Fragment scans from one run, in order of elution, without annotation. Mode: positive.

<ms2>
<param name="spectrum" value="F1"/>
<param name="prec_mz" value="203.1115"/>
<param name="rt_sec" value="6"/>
<mzs>60.0476 82.9994 101.0093 101.9511 102.0907 102.9596 119.0193 123.0793 143.0198 143.0576 161.0996 186.1262 203.1103</mzs>
<intensities>4 96 66 4 12 3 9 6 20 100 6 4 45</intensities>
</ms2>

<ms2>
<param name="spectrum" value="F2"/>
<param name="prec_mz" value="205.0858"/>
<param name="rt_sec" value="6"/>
<mzs>59.0709 72.0811 84.9964 103.0066 105.0329 118.0851 145.0196 145.0538 162.1306 202.9615</mzs>
<intensities>4 4 28 32 10 100 14 52 3 3</intensities>
</ms2>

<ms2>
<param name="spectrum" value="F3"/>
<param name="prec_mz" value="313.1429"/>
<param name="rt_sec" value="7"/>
<mzs>91.0555 121.0258 149.0220 205.0859 226.1600 239.0696 271.1626 296.1941 313.1433</mzs>
<intensities>66 3 100 43 3 10 4 7 57</intensities>
</ms2>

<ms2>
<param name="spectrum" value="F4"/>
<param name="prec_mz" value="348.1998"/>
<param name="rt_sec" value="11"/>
<mzs>88.1094 98.9799 100.1085 113.0546 174.9832 176.9811 201.1040 252.9850 254.9804 295.2122 313.2190 330.9865 331.1591 331.2373</mzs>
<intensities>8 44 5 23 13 24 6 31 14 5 8 100 4 10</intensities>
</ms2>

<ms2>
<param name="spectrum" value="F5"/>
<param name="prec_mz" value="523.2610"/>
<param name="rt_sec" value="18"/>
<mzs>111.0394 155.0625 173.0726 208.0935 217.0978 234.1271 239.1113 261.1183 309.1122 316.1352 327.1271 345.1382 347.1556 371.1546 389.1661 419.6873 419.7069 424.1855 433.1869 441.6935 442.1919 450.6988 451.1954 477.2104 496.7228 505.7156 506.2211 514.7239</mzs>
<intensities>15 70 75 23 100 4 4 15 4 18 10 22 8 8 35 4 4 13 81 6 8 12 4 47 8 17 4 22</intensities>
</ms2>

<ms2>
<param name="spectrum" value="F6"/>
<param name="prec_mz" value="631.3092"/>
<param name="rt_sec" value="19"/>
<mzs>111.0441 155.0701 173.0795 199.0968 208.1021 217.1059 261.1330 309.1300 316.1509 323.1701 327.1425 345.1540 371.1713 389.1792 424.2005 433.2070 477.2320 527.7498 549.7648 558.7695 561.2453 587.2747 604.7863 605.2774 613.7877 614.2884 622.7961 631.3091</mzs>
<intensities>3 21 21 2 4 38 6 2 5 2 3 8 2 15 6 30 10 5 5 5 4 4 3 10 6 3 11 100</intensities>
</ms2>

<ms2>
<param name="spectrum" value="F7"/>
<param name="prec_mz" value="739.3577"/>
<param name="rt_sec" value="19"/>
<mzs>111.0442 155.0692 173.0799 208.1000 217.1062 261.1342 316.1476 323.1726 327.1444 345.1548 371.1707 389.1776 424.1993 433.2046 434.2044 477.2310 532.2529 561.2535 605.2756 635.8013 649.3030 657.8192 666.8181 693.3333 694.3335 721.8412 730.8480 739.3572</mzs>
<intensities>2 14 13 2 23 4 2 1 2 6 2 12 3 27 2 7 2 5 8 4 17 2 2 11 2 3 6 100</intensities>
</ms2>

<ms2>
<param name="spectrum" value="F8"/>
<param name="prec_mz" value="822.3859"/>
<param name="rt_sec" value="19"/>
<mzs>111.0428 155.0697 173.0804 217.1059 218.1070 261.1331 316.1500 327.1461 345.1512 389.1754 424.1950 433.2058 434.2074 477.2289 605.2886 606.2761 649.3057 650.3100 693.3295 694.3356 805.3552 805.4100 805.4388 813.8766 813.9074 816.7195 818.3668 822.3967</mzs>
<intensities>3 20 13 27 4 9 4 4 3 15 4 39 10 12 6 3 22 4 11 3 12 4 3 8 3 5 4 100</intensities>
</ms2>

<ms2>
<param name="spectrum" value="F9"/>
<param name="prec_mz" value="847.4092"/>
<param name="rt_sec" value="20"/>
<mzs>155.0699 173.0799 217.1060 261.1312 316.1514 345.1530 389.1804 424.2004 433.2050 434.2070 477.2350 561.2523 605.2804 649.3041 650.3102 693.3267 694.3345 777.3619 803.3629 812.3256 821.3745 829.8895 830.3534 830.3929 838.8908 841.7338 842.0521 847.4068</mzs>
<intensities>7 5 11 3 1 2 7 1 16 3 5 3 4 11 3 5 1 2 1 1 3 2 2 1 3 3 2 100</intensities>
</ms2>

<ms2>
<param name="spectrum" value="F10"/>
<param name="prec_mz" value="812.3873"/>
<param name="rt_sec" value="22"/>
<mzs>136.9414 218.9405 234.9179 278.8968 292.8752 294.8742 308.8456 332.8954 360.7312 444.7274 452.8061 458.8743 468.7699 534.8175 556.8540 570.8460 610.8593 616.6376 616.7960 632.7919 648.7643 654.8221 714.2808 714.6210 714.7899 730.7687 763.2559 812.3972</mzs>
<intensities>31 35 35 24 57 85 26 32 22 23 25 25 22 58 45 23 22 37 49 72 21 24 25 94 96 27 22 100</intensities>
</ms2>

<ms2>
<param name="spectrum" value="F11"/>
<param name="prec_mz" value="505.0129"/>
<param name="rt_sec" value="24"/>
<mzs>112.8955 136.9398 151.1222 172.9770 187.0992 234.9154 267.0650 285.0760 308.8507 332.8950 395.0449 406.8282 503.3996 505.0127</mzs>
<intensities>1 1 2 1 12 1 1 3 3 1 17 1 1 100</intensities>
</ms2>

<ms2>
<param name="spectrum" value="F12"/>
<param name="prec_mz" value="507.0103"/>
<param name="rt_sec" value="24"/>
<mzs>151.1228 172.9764 187.0992 189.0961 267.0663 285.0761 287.0732 310.8461 395.0450 397.0423 425.1341 505.3989 507.0098</mzs>
<intensities>2 1 10 3 1 3 1 1 8 12 1 1 100</intensities>
</ms2>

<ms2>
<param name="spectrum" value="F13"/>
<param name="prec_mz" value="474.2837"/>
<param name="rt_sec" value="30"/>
<mzs>59.0628 88.1134 119.0855 415.2095 474.2798</mzs>
<intensities>6 56 3 5 100</intensities>
</ms2>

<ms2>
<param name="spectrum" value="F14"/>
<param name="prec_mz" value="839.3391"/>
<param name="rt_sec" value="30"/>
<mzs>425.1347 453.1651 839.3363</mzs>
<intensities>47 100 13</intensities>
</ms2>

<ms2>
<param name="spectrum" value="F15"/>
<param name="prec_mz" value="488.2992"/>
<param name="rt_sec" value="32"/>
<mzs>74.0981 100.1119 102.1289 119.0875 281.1420 415.2099 428.2353 448.2432 453.3091 471.3138 488.3005</mzs>
<intensities>20 1 16 2 1 3 1 1 1 1 100</intensities>
</ms2>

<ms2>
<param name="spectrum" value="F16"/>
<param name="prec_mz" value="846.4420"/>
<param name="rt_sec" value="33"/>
<mzs>119.0857 135.0805 281.1378 295.1169 397.1999 415.2092 432.2358 846.4366</mzs>
<intensities>14 5 12 4 4 100 46 19</intensities>
</ms2>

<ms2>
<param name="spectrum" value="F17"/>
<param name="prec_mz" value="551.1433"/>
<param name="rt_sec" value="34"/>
<mzs>453.1662 551.1384</mzs>
<intensities>100 12</intensities>
</ms2>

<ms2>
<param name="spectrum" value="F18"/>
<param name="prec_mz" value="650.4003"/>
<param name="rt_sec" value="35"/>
<mzs>119.0863 203.1433 219.1735 415.2106 432.2365 437.1940 453.1654 454.1695 650.4017</mzs>
<intensities>4 2 55 18 4 4 5 5 100</intensities>
</ms2>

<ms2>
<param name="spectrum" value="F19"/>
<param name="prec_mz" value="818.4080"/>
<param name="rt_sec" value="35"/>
<mzs>119.0860 281.1384 387.1799 404.2054 415.2107 432.2371 818.4072</mzs>
<intensities>11 6 28 16 100 50 30</intensities>
</ms2>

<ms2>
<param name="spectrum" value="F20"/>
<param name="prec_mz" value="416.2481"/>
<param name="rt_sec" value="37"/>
<mzs>119.0857 120.0890 135.0806 136.0834 282.1401</mzs>
<intensities>100 63 9 5 4</intensities>
</ms2>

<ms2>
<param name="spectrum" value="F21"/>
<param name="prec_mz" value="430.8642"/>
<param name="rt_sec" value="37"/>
<mzs>98.9832 107.0836 119.0848 133.0658 135.0770 145.0510 147.0689 151.0754 208.9427 279.1164 279.1333 297.1334 297.2169 320.9115 320.9292 328.9946 367.3116 396.1850 413.2046 413.3022 414.1936 414.2123 415.2042</mzs>
<intensities>15 10 13 100 13 4 4 4 5 9 8 98 4 8 8 8 8 4 7 7 20 13 27</intensities>
</ms2>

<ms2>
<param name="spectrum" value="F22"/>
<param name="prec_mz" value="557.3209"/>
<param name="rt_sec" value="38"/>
<mzs>133.0811 143.1174 143.1525 229.0519 363.1307 371.2213 437.2043 475.1454 497.1969 557.3221</mzs>
<intensities>4 100 21 7 14 8 3 4 47 47</intensities>
</ms2>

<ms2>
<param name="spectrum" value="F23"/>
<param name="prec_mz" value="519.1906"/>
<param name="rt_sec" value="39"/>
<mzs>437.1914 453.1664 519.1935</mzs>
<intensities>100 3 25</intensities>
</ms2>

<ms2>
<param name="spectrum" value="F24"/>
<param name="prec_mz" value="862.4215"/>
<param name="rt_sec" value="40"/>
<mzs>119.0858 133.0637 135.0799 279.1209 281.1381 297.1330 413.1969 415.2115 416.2111 417.2181 429.2274 430.2170 431.2065 432.2372 446.2511 447.2523 448.1867 448.2339 453.1611 454.1700</mzs>
<intensities>11 4 4 4 3 17 12 100 4 6 6 4 31 45 3 6 17 28 9 5</intensities>
</ms2>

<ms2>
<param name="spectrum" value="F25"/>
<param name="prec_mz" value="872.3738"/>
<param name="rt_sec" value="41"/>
<mzs>415.2109 432.2383 441.2063 453.1635 454.1672 455.1683 456.1696 457.1726 458.1729 458.2312 792.5625</mzs>
<intensities>17 7 16 10 11 63 100 90 40 8 4</intensities>
</ms2>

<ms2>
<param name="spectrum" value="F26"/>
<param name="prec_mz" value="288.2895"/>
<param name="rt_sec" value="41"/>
<mzs>57.0740 58.0692 67.0564 81.0712 95.0858 109.1036 120.1018 123.1167 127.1133 135.1180 151.1502 207.2090 214.2497 217.1950 225.2164 235.2059 253.2150 271.2260 288.2897</mzs>
<intensities>2 2 2 2 2 2 3 3 2 2 3 4 3 6 3 7 52 23 100</intensities>
</ms2>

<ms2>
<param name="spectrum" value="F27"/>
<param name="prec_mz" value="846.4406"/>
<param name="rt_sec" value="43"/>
<mzs>119.0861 135.0808 281.1387 415.2109 432.2378 846.4402</mzs>
<intensities>12 4 8 100 39 17</intensities>
</ms2>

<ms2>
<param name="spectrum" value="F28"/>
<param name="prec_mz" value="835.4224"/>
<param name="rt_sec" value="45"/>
<mzs>421.2186 437.1921 835.4181</mzs>
<intensities>100 12 54</intensities>
</ms2>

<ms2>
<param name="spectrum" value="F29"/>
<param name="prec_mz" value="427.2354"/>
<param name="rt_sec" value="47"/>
<mzs>59.0627 89.0613 98.9818 195.1311 208.9507 262.9797 267.1866 283.1788 307.1827 316.9531 318.9186 340.2101 356.2679 367.2698 409.9149 410.3158 427.2356</mzs>
<intensities>27 1 1 1 1 1 1 1 3 1 2 2 1 1 2 3 100</intensities>
</ms2>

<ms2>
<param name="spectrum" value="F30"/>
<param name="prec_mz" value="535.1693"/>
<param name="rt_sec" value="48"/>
<mzs>437.1896 453.1638 475.1443 535.1658</mzs>
<intensities>10 100 19 29</intensities>
</ms2>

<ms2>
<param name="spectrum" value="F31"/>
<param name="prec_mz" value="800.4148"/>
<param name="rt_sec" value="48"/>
<mzs>119.0844 281.1375 313.1173 369.1803 386.2074 415.2106 432.2372 800.4147</mzs>
<intensities>10 7 16 58 32 100 25 24</intensities>
</ms2>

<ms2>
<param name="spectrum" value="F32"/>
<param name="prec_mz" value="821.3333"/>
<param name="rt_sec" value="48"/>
<mzs>407.1382 407.1795 437.1917 453.1658</mzs>
<intensities>12 35 45 100</intensities>
</ms2>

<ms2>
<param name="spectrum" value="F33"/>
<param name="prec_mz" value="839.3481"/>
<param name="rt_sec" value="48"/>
<mzs>424.1590 425.1423 453.1661 454.1797 455.1704 803.2819 839.3551</mzs>
<intensities>5 74 100 3 8 4 30</intensities>
</ms2>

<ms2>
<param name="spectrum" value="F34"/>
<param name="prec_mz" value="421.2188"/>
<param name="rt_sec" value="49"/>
<mzs>109.0484 119.0852 133.0634 153.0733 185.0978 203.1114 240.9831 257.0032 287.1461 321.1424 338.9677 341.2662 421.2174</mzs>
<intensities>1 1 1 6 2 1 1 1 13 1 1 2 100</intensities>
</ms2>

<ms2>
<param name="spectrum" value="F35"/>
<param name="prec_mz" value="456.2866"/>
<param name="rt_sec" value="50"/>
<mzs>59.0631 88.1134 438.8812 439.3300 456.2869</mzs>
<intensities>3 59 2 3 100</intensities>
</ms2>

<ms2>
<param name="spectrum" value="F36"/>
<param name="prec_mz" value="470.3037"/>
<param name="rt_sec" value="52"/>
<mzs>74.0991 88.1130 89.0609 100.1136 102.1293 133.0859 171.1747 177.1134 184.0715 215.2053 221.1380 259.2281 319.1401 327.2006 375.3220 453.3374 470.2975</mzs>
<intensities>6 5 12 6 30 16 4 8 9 4 5 8 3 37 3 90 100</intensities>
</ms2>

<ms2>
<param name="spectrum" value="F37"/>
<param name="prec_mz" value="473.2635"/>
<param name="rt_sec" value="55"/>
<mzs>59.0631 88.1136 387.1948 456.3205 473.2646</mzs>
<intensities>19 1 2 1 100</intensities>
</ms2>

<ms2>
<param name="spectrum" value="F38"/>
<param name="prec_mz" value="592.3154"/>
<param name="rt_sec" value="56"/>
<mzs>88.1131 133.0859 495.3875 512.4135 592.3149</mzs>
<intensities>10 3 35 100 48</intensities>
</ms2>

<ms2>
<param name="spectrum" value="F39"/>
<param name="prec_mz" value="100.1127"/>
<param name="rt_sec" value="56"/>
<mzs>53.0428 55.0576 58.0680 83.0876 100.1141</mzs>
<intensities>5 97 4 81 100</intensities>
</ms2>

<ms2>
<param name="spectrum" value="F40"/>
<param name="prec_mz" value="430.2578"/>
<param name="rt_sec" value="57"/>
<mzs>88.1136 102.1289 119.0845 133.0644 133.1032 199.1100 251.1275 263.1277 272.2637 279.1212 333.2958 333.3116 350.3289 370.2285 385.2035 394.2697 395.1842 413.1988 430.2592</mzs>
<intensities>36 3 5 78 3 4 65 3 3 7 3 3 5 5 17 2 4 20 100</intensities>
</ms2>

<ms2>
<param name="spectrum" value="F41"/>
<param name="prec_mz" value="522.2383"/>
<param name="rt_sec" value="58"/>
<mzs>105.0704 260.9915 265.1055 337.0220 393.0848 449.1476 479.2110 505.2194</mzs>
<intensities>3 6 5 11 41 100 3 28</intensities>
</ms2>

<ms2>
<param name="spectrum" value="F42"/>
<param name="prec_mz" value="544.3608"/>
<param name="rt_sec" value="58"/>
<mzs>88.1134 104.1072 105.1102 184.0734 185.0756 186.0780 272.2577 273.2622 457.2961 484.1183 526.3195 526.8795 542.6248</mzs>
<intensities>38 11 5 68 25 19 100 90 4 3 35 20 5</intensities>
</ms2>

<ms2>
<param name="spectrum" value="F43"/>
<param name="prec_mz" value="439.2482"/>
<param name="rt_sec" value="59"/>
<mzs>59.0667 88.1151 111.0417 119.0857 127.0744 127.0830 133.0631 145.0978 177.0925 214.9551 239.1393 256.8706 256.8943 256.9660 261.1085 296.1098 305.1712 305.1815 318.9893 318.9982 368.2949 378.9135 379.0508 379.2116 386.3055 421.3181 422.3370 439.2495</mzs>
<intensities>5 7 5 67 4 4 9 3 3 8 4 3 4 5 32 3 3 3 3 6 12 4 4 5 6 4 12 100</intensities>
</ms2>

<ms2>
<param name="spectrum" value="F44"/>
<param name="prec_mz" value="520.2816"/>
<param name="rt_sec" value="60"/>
<mzs>88.1125 184.0726 185.0761 186.0762 217.1007 272.2565 438.1960 447.1684 502.3220 503.2314 503.2954</mzs>
<intensities>9 28 4 4 6 3 4 8 6 100 4</intensities>
</ms2>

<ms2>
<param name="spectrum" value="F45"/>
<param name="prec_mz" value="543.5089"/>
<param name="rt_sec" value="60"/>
<mzs>104.1080 124.9998 184.0733 185.0761 272.2586 525.3168 543.5089</mzs>
<intensities>11 3 57 15 100 28 3</intensities>
</ms2>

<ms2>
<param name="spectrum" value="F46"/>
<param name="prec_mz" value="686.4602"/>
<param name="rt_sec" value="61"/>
<mzs>272.2575 686.4622</mzs>
<intensities>100 40</intensities>
</ms2>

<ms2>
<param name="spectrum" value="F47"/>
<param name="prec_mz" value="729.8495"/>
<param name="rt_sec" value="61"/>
<mzs>172.9755 282.9444 284.9402 392.9141 394.9115 712.8231 729.8453</mzs>
<intensities>12 8 5 8 11 100 21</intensities>
</ms2>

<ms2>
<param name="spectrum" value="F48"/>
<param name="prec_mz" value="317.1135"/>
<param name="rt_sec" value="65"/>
<mzs>81.0698 88.1114 98.9809 109.1007 154.9330 196.9168 196.9324 196.9517 208.1816 214.9509 236.2407 246.2315 254.2591 256.9656 256.9990 264.2403 274.9693 281.2521 282.2504 300.2608 317.1143</mzs>
<intensities>1 1 1 1 1 2 1 2 1 1 1 2 1 13 1 4 1 2 18 8 100</intensities>
</ms2>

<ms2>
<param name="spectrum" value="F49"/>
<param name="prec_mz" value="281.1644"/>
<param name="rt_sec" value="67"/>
<mzs>57.0730 98.9752 121.0290 123.0342 149.0223 150.0261 151.0277 161.0047 161.0339 206.0878 207.0906 263.2350 281.1667</mzs>
<intensities>6 4 4 4 55 78 100 3 4 5 13 4 34</intensities>
</ms2>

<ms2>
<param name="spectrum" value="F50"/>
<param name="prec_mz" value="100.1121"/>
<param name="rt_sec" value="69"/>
<mzs>55.0574 83.0874 100.1137</mzs>
<intensities>100 78 90</intensities>
</ms2>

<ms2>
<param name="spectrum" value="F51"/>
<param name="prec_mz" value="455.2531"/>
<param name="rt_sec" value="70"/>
<mzs>59.0631 119.0874 184.0702 395.2445 402.3459 419.3393 438.3558 455.2566</mzs>
<intensities>50 7 3 3 2 2 7 100</intensities>
</ms2>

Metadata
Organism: Rattus norvegicus
Study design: Plasma metabolomics of rats selected for high or low response to training (HRT, LRT) or high or low intrinsic running capacity (HCR, LCR). Aged rats were trained or left untrained, and young, mature and old animals were compared.
Time: 106 week of age
Sex: Female
Material: plasma
Strain: high responder to training (HRT)
Method: RP LC-QTOF
Treatment: 8 weeks exercise training
Dataset: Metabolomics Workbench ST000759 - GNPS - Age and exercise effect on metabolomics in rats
